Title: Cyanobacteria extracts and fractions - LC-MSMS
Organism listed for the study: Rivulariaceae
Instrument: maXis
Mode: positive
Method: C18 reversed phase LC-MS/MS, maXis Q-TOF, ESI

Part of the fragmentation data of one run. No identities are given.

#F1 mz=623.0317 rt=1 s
peak_mz:289.9296, h:6 / peak_mz:331.9422, h:10 / peak_mz:351.9505, h:7 / peak_mz:393.9634, h:20 / peak_mz:413.9703, h:12 / peak_mz:415.9665, h:13 / peak_mz:455.9824, h:17 / peak_mz:457.9791, h:5 / peak_mz:475.9887, h:19 / peak_mz:477.9853, h:33 / peak_mz:540.0042, h:94 / peak_mz:541.0070, h:10 / peak_mz:558.0152, h:28 / peak_mz:623.0316, h:100

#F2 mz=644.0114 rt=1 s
peak_mz:255.9472, h:4 / peak_mz:448.8174, h:4 / peak_mz:582.0269, h:5 / peak_mz:599.9675, h:5 / peak_mz:602.0224, h:67 / peak_mz:603.0182, h:4 / peak_mz:604.0378, h:5 / peak_mz:617.9655, h:5 / peak_mz:622.0353, h:10 / peak_mz:637.9691, h:5 / peak_mz:639.9691, h:5 / peak_mz:644.0112, h:100

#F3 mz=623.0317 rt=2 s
peak_mz:289.9299, h:6 / peak_mz:331.9433, h:10 / peak_mz:351.9506, h:8 / peak_mz:393.9630, h:20 / peak_mz:413.9697, h:12 / peak_mz:415.9660, h:13 / peak_mz:455.9829, h:16 / peak_mz:457.9783, h:6 / peak_mz:475.9891, h:19 / peak_mz:477.9845, h:32 / peak_mz:540.0044, h:85 / peak_mz:541.0057, h:11 / peak_mz:558.0146, h:29 / peak_mz:623.0311, h:100

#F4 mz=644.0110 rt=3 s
peak_mz:426.8967, h:4 / peak_mz:455.9866, h:5 / peak_mz:497.9919, h:4 / peak_mz:526.7377, h:5 / peak_mz:602.0216, h:69 / peak_mz:603.0255, h:9 / peak_mz:622.0329, h:5 / peak_mz:644.0105, h:100

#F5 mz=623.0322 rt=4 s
peak_mz:289.9296, h:5 / peak_mz:331.9433, h:9 / peak_mz:351.9512, h:7 / peak_mz:393.9629, h:19 / peak_mz:413.9693, h:12 / peak_mz:415.9656, h:9 / peak_mz:455.9824, h:15 / peak_mz:457.9779, h:5 / peak_mz:475.9901, h:16 / peak_mz:477.9853, h:31 / peak_mz:540.0040, h:78 / peak_mz:541.0072, h:9 / peak_mz:558.0151, h:25 / peak_mz:623.0318, h:100

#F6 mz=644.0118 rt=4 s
peak_mz:288.9126, h:3 / peak_mz:328.2266, h:5 / peak_mz:423.8668, h:4 / peak_mz:455.9798, h:8 / peak_mz:517.9985, h:5 / peak_mz:537.9883, h:4 / peak_mz:540.0180, h:4 / peak_mz:582.0076, h:5 / peak_mz:602.0226, h:32 / peak_mz:603.0240, h:5 / peak_mz:604.0197, h:4 / peak_mz:619.9674, h:7 / peak_mz:622.0234, h:11 / peak_mz:644.0105, h:100

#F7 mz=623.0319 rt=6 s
peak_mz:289.9307, h:7 / peak_mz:331.9432, h:10 / peak_mz:351.9512, h:7 / peak_mz:393.9635, h:21 / peak_mz:413.9694, h:11 / peak_mz:415.9664, h:11 / peak_mz:455.9830, h:17 / peak_mz:457.9787, h:5 / peak_mz:475.9897, h:21 / peak_mz:477.9851, h:34 / peak_mz:540.0038, h:85 / peak_mz:541.0063, h:10 / peak_mz:558.0162, h:29 / peak_mz:623.0315, h:100

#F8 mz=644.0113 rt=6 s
peak_mz:339.1863, h:5 / peak_mz:520.0005, h:5 / peak_mz:540.0010, h:12 / peak_mz:562.0095, h:6 / peak_mz:582.0211, h:15 / peak_mz:602.0250, h:36 / peak_mz:603.0275, h:13 / peak_mz:622.0188, h:8 / peak_mz:644.0095, h:100

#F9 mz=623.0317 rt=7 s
peak_mz:289.9297, h:5 / peak_mz:331.9434, h:10 / peak_mz:351.9513, h:7 / peak_mz:393.9634, h:18 / peak_mz:413.9707, h:12 / peak_mz:415.9658, h:12 / peak_mz:455.9816, h:15 / peak_mz:457.9780, h:5 / peak_mz:475.9889, h:18 / peak_mz:477.9856, h:31 / peak_mz:540.0041, h:80 / peak_mz:541.0061, h:9 / peak_mz:558.0145, h:26 / peak_mz:623.0314, h:100

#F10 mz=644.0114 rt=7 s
peak_mz:158.9432, h:5 / peak_mz:393.9651, h:5 / peak_mz:492.8821, h:4 / peak_mz:517.9973, h:4 / peak_mz:582.0248, h:6 / peak_mz:602.0235, h:55 / peak_mz:603.0316, h:4 / peak_mz:622.0300, h:8 / peak_mz:644.0094, h:100

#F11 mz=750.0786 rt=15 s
peak_mz:129.0245, h:100 / peak_mz:540.0030, h:6 / peak_mz:602.0174, h:16 / peak_mz:622.0360, h:6 / peak_mz:644.0085, h:13 / peak_mz:705.9869, h:8 / peak_mz:706.9891, h:5 / peak_mz:711.9268, h:8 / peak_mz:729.8704, h:6 / peak_mz:729.9455, h:8

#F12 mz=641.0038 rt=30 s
peak_mz:455.9905, h:5 / peak_mz:540.0085, h:6 / peak_mz:566.9157, h:5 / peak_mz:582.0139, h:10 / peak_mz:602.0228, h:100 / peak_mz:622.0223, h:9 / peak_mz:637.9664, h:8 / peak_mz:641.0035, h:8
